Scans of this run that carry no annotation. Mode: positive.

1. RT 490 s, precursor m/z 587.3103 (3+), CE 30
1017.5592 [999] 889.4641 [958] 760.4283 [929] 129.1024 [855] 201.1226 [762] 780.4241 [751] 816.4247 [741] 453.5256 [736] 615.8542 [720] 1475.8983 [713]

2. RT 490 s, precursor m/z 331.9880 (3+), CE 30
140.1441 [999] 603.5505 [200] 715.6747 [195] 427.9082 [131] 716.6733 [87] 98.9846 [83] 141.1471 [81] 371.8518 [79] 742.6952 [65] 604.5646 [63]

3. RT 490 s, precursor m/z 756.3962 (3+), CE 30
185.1290 [999] 216.1325 [619] 276.1340 [431] 157.1342 [404] 284.1973 [274] 248.1620 [193] 240.1344 [165] 247.1454 [157] 335.1901 [156] 219.1503 [155]

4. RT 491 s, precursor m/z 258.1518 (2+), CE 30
120.0812 [999] 237.1339 [260] 69.5306 [225] 269.1616 [202] 110.0721 [144] 166.0607 [124] 220.1073 [93] 86.0970 [92] 113.0603 [76] 121.0847 [76]

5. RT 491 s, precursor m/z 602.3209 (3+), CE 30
129.1029 [999] 315.1684 [529] 226.1538 [345] 520.2411 [300] 240.1331 [192] 685.3957 [163] 443.2603 [159] 277.1208 [120] 298.1407 [111] 521.2468 [110]

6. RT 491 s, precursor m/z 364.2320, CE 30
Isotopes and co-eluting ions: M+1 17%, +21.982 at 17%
152.0573 [999] 169.0850 [867] 115.0753 [827] 173.1590 [406] 111.0444 [399] 93.9490 [393] 59.9112 [359]

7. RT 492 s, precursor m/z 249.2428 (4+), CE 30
140.1439 [999] 464.4182 [300] 358.3420 [232] 576.5467 [155] 302.2782 [135] 141.1470 [114] 213.1117 [93] 161.0967 [92] 603.5469 [85] 465.4158 [71]

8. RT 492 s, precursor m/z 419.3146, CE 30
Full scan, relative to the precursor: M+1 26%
71.0863 [999] 149.0231 [831] 85.1018 [532] 57.0709 [448] 150.0273 [47] 167.0331 [42] 72.0899 [24]

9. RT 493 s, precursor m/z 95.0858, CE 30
95.0864 [999] 67.0552 [806] 53.0394 [370] 72.8806 [175] 58.9067 [125]

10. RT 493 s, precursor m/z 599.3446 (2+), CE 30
129.1024 [999] 84.0812 [383] 240.1344 [301] 209.0914 [296] 260.1955 [243] 226.1181 [220] 339.2014 [217] 86.0970 [188] 239.1488 [177] 243.1449 [173]

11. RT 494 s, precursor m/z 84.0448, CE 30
84.0447 [999] 56.0503 [195] 55.0552 [78] 71.1028 [15] 71.9525 [11]

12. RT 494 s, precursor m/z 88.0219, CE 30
70.0657 [999] 72.9988 [108] 69.0707 [89] 56.0503 [40] 68.0504 [29] 60.0814 [21]

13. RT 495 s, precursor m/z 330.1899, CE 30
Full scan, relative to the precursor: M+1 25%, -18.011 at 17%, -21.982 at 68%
58.0659 [999] 140.1440 [745] 141.1470 [81] 57.0708 [40] 59.0695 [35] 84.0814 [30] 169.0850 [25]

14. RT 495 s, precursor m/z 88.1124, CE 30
70.0657 [999] 72.9988 [120] 56.0502 [52] 72.0452 [28] 69.0707 [28] 68.0504 [22]

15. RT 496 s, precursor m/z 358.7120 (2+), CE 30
187.1078 [999] 86.0970 [343] 147.1128 [270] 72.0817 [234] 260.1956 [229] 129.1024 [219] 243.1347 [170] 502.3198 [154] 84.0813 [135] 215.1385 [121]

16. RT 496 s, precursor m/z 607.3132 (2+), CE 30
136.0760 [999] 120.0812 [251] 166.0872 [224] 84.0813 [215] 885.4772 [155] 129.1025 [146] 97.7282 [142] 542.3288 [99] 250.1201 [91] 87.0559 [90]

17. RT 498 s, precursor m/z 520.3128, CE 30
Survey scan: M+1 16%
115.0564 [999] 159.0830 [506] 203.1091 [165] 114.0599 [136] 133.0662 [80] 89.0605 [73] 158.0852 [65] 73.0657 [58] 110.0720 [48] 71.0499 [39]

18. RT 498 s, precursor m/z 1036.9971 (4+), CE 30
316.1157 [999] 387.1531 [684] 288.1182 [205] 388.1527 [130] 317.1151 [124] 486.2178 [112] 657.2913 [100] 1171.5684 [85] 1209.8899 [69] 640.2673 [64]

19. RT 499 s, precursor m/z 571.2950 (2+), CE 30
201.1226 [999] 229.1181 [702] 743.3637 [490] 628.3361 [466] 442.2801 [357] 300.1579 [294] 913.4753 [277] 842.4372 [229] 143.1175 [179] 744.3655 [145]

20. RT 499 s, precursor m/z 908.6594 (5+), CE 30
1206.1256 [999] 1205.6493 [682] 1206.6534 [542] 1711.8997 [264] 1079.3129 [241] 1207.1599 [236] 804.4335 [222] 699.3738 [221] 1079.5483 [191] 1712.9244 [177]

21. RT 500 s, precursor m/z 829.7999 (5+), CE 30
316.1158 [999] 387.1530 [652] 288.1187 [262] 388.1529 [128] 317.1151 [119] 1016.5436 [119] 1115.2281 [117] 1152.8922 [100] 1177.2561 [89] 1002.1582 [82]

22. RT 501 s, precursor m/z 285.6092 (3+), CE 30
140.1439 [999] 464.4175 [230] 576.5449 [105] 141.1471 [98] 603.5610 [96] 269.1375 [83] 251.1286 [69] 302.2798 [57] 465.4158 [57] 165.0908 [53]

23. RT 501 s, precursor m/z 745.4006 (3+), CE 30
200.1015 [999] 201.0879 [705] 778.3766 [624] 211.1433 [490] 803.4392 [462] 218.1139 [427] 753.9072 [411] 865.4315 [407] 183.1473 [386] 416.2141 [383]

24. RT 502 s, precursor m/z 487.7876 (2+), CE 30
129.1025 [999] 84.0813 [439] 86.0972 [437] 147.1123 [434] 632.3706 [234] 74.0608 [228] 130.0861 [218] 71.6421 [152] 72.0812 [149] 230.1513 [149]

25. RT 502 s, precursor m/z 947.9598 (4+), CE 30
316.1154 [999] 387.1527 [619] 288.1176 [224] 317.1152 [156] 1272.5469 [152] 301.1509 [136] 1014.4515 [126] 388.1516 [117] 1143.5175 [110] 1273.5327 [99]

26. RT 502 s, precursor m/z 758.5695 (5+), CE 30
316.1155 [999] 387.1528 [455] 288.1185 [293] 301.1507 [169] 814.3773 [142] 317.1165 [128] 700.3395 [125] 1091.2147 [116] 1058.8582 [110] 1057.8785 [93]

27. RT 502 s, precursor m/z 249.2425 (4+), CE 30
140.1440 [999] 464.4177 [250] 576.5479 [156] 358.3444 [149] 302.2811 [123] 358.8453 [71] 70.4763 [66] 141.1471 [63] 465.4253 [62] 161.0948 [61]

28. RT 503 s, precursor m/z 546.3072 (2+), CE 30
86.0971 [999] 157.1337 [569] 185.1285 [315] 129.1025 [242] 315.1322 [164] 204.1342 [144] 136.0760 [142] 794.4028 [127] 478.1976 [116] 278.1124 [86]

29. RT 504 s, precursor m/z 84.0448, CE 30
84.0447 [999] 56.0503 [208] 55.0552 [58] 71.9525 [10] 71.1051 [9] 68.0249 [7] 56.9656 [7]

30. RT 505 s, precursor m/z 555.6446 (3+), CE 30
555.6471 [999] 501.2959 [863] 495.6175 [795] 136.0745 [779] 620.3578 [737] 501.6261 [591] 495.9526 [581] 620.8564 [524] 538.8241 [405] 419.7478 [352]

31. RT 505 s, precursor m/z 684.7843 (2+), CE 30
159.0909 [999] 247.1046 [752] 133.0602 [639] 230.0782 [582] 244.1076 [559] 136.0759 [539] 279.0958 [381] 130.0648 [304] 213.0499 [297] 104.0533 [278]

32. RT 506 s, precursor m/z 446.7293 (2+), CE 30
86.0969 [999] 591.2516 [719] 592.2467 [144] 704.3296 [137] 705.3412 [84] 189.1220 [80] 120.0813 [67] 87.1006 [53] 835.4467 [52] 149.0233 [50]

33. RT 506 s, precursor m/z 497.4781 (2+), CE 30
140.1440 [999] 854.8206 [316] 742.6899 [230] 855.8100 [139] 441.4163 [107] 715.6692 [102] 393.1768 [82] 603.5469 [78] 497.4751 [65] 880.8224 [52]

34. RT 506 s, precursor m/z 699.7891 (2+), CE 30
159.0908 [999] 230.0777 [467] 130.0650 [423] 247.1038 [351] 133.0603 [308] 244.1076 [284] 547.2079 [278] 213.0497 [231] 888.3832 [195] 732.2961 [175]

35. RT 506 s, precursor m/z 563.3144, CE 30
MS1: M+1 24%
393.1700 [999] 349.1812 [446] 394.1771 [81] 375.1646 [73] 292.1252 [58]

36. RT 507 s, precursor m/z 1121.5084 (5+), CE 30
387.1533 [999] 486.2197 [217] 1219.9504 [212] 1376.9978 [168] 1339.3096 [157] 1257.9561 [151] 1163.9233 [147] 958.4756 [129] 1164.9032 [128] 1164.5638 [120]

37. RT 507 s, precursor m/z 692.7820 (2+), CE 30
159.0909 [999] 247.1046 [645] 230.0779 [610] 244.1075 [479] 133.0614 [437] 393.1783 [370] 136.0762 [314] 130.0647 [287] 216.1145 [250] 213.0498 [248]

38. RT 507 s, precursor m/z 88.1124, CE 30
70.0657 [999] 72.9988 [106] 56.0503 [48] 69.0707 [38] 72.0452 [30] 71.0692 [29] 60.0814 [29] 68.0504 [25]

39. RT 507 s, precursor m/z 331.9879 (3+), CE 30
140.1441 [999] 603.5504 [203] 715.6744 [188] 371.8510 [112] 427.9081 [109] 141.1471 [94] 716.6742 [86] 98.9846 [77] 428.4120 [65] 169.0850 [64]

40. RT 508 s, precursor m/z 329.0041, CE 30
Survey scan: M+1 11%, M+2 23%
98.9845 [999] 174.9931 [85] 89.0605 [32] 176.9882 [31] 75.0265 [29] 185.0808 [26] 123.0804 [24]

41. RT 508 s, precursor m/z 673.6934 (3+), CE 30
359.1548 [999] 200.1040 [710] 183.0771 [489] 147.0761 [426] 1005.5673 [378] 186.1239 [355] 213.0851 [323] 262.1048 [314] 1104.6022 [259] 906.4860 [255]

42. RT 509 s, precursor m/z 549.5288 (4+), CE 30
665.3394 [999] 625.3409 [814] 627.8102 [679] 783.4102 [479] 393.1768 [443] 636.8129 [436] 425.2663 [433] 646.3533 [425] 554.3106 [415] 636.3102 [402]

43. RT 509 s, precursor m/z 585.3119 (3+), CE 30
1178.6753 [999] 129.1024 [853] 228.0986 [803] 1150.6682 [676] 589.8345 [673] 221.1298 [637] 136.0625 [609] 1152.4843 [538] 193.5114 [524] 180.6576 [522]

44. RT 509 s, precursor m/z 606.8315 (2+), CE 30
129.1022 [999] 136.0758 [829] 628.3786 [520] 86.0969 [358] 393.1757 [354] 185.1284 [319] 260.1956 [300] 292.1678 [231] 157.1338 [220] 929.4600 [219]

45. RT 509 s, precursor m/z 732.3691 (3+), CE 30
783.4083 [999] 646.3533 [416] 636.3102 [383] 784.4094 [350] 896.4998 [346] 696.3839 [300] 625.3409 [248] 647.3676 [223] 627.7953 [209] 665.3394 [192]

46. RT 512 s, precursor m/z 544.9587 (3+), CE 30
624.3447 [999] 624.8480 [819] 602.8271 [801] 638.8436 [675] 638.3408 [660] 588.8302 [585] 132.1025 [521] 737.3972 [457] 737.8912 [384] 603.3218 [337]

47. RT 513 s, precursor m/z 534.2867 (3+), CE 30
120.0806 [999] 129.1017 [727] 237.1243 [337] 159.0919 [296] 200.1388 [232] 949.4496 [126] 836.4553 [102] 996.5852 [100] 574.8024 [95] 203.1039 [86]

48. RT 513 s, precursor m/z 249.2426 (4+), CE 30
140.1440 [999] 464.4183 [250] 358.3427 [225] 576.5460 [179] 141.1468 [141] 302.2798 [141] 358.8460 [103] 161.0967 [83] 577.5440 [70] 603.5469 [65]

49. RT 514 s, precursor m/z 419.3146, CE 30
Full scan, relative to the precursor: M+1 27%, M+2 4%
71.0863 [999] 149.0231 [794] 85.1017 [528] 57.0709 [435] 150.0273 [41] 72.0899 [29] 167.0331 [28]

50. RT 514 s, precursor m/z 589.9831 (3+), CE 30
242.1125 [999] 1178.6753 [607] 129.1024 [486] 191.1009 [467] 1151.6683 [448] 1179.6738 [444] 930.5627 [326] 313.1517 [310] 1051.5763 [291] 221.1267 [288]

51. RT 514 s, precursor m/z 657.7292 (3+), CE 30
807.4916 [999] 807.9913 [639] 330.1999 [492] 199.1064 [479] 812.9815 [473] 808.4931 [392] 713.4531 [391] 812.4921 [377] 799.4722 [371] 799.9830 [298]

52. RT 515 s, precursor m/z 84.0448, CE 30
84.0447 [999] 56.0503 [187] 55.0552 [74] 71.1056 [16] 71.9525 [13] 56.9656 [10]

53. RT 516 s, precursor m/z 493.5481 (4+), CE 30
713.4589 [999] 812.5006 [853] 548.3193 [836] 821.5150 [779] 799.4797 [706] 622.3998 [663] 812.9841 [662] 199.1809 [662] 663.9255 [660] 762.9603 [630]

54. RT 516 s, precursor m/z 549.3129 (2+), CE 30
86.0971 [999] 205.0807 [679] 215.1387 [537] 458.2260 [477] 369.1791 [289] 243.1341 [263] 527.3152 [240] 254.1488 [238] 155.0822 [232] 170.0441 [215]

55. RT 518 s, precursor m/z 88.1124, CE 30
70.0657 [999] 72.9987 [99] 56.0503 [47] 69.0707 [38] 60.0818 [30] 72.0452 [29] 68.0499 [23] 71.0692 [22]

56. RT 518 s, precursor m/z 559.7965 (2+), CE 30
86.0970 [999] 189.1048 [916] 129.1025 [427] 132.1019 [376] 84.0813 [324] 217.1002 [310] 771.3439 [307] 172.0791 [210] 231.1713 [198] 374.5795 [187]

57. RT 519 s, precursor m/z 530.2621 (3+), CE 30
177.0872 [999] 136.0751 [816] 627.8079 [517] 665.3351 [468] 636.3102 [400] 628.3029 [299] 682.3764 [239] 287.1510 [226] 636.8129 [220] 513.7550 [155]

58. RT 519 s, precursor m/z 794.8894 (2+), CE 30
636.3079 [999] 665.3365 [773] 627.8081 [739] 628.3013 [675] 136.0754 [673] 636.8125 [542] 666.3497 [370] 641.8109 [336] 287.1510 [334] 908.4565 [334]

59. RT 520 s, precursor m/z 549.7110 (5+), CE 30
770.4067 [999] 641.3585 [527] 795.4604 [417] 742.4119 [310] 696.3925 [301] 621.3495 [297] 695.8940 [295] 621.6863 [274] 795.9544 [261] 771.3972 [257]

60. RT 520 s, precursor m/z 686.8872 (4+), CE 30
795.4640 [999] 770.4103 [874] 795.9556 [745] 682.8818 [432] 682.6307 [429] 771.4033 [403] 932.0189 [396] 931.5343 [384] 759.9313 [383] 695.8976 [371]

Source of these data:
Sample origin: Homo sapiens
Mass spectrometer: Agilent 6545 QTOF
This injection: material: breast cancer cells; strain: MDA-MB-231; genotype: control (empty vector); extract: 80% methanol; chromatography: Reversed phase; Agilent InfityLab Poroshell 120 SB-C18 (100 x 2.1mm, 2.7um)
Dataset: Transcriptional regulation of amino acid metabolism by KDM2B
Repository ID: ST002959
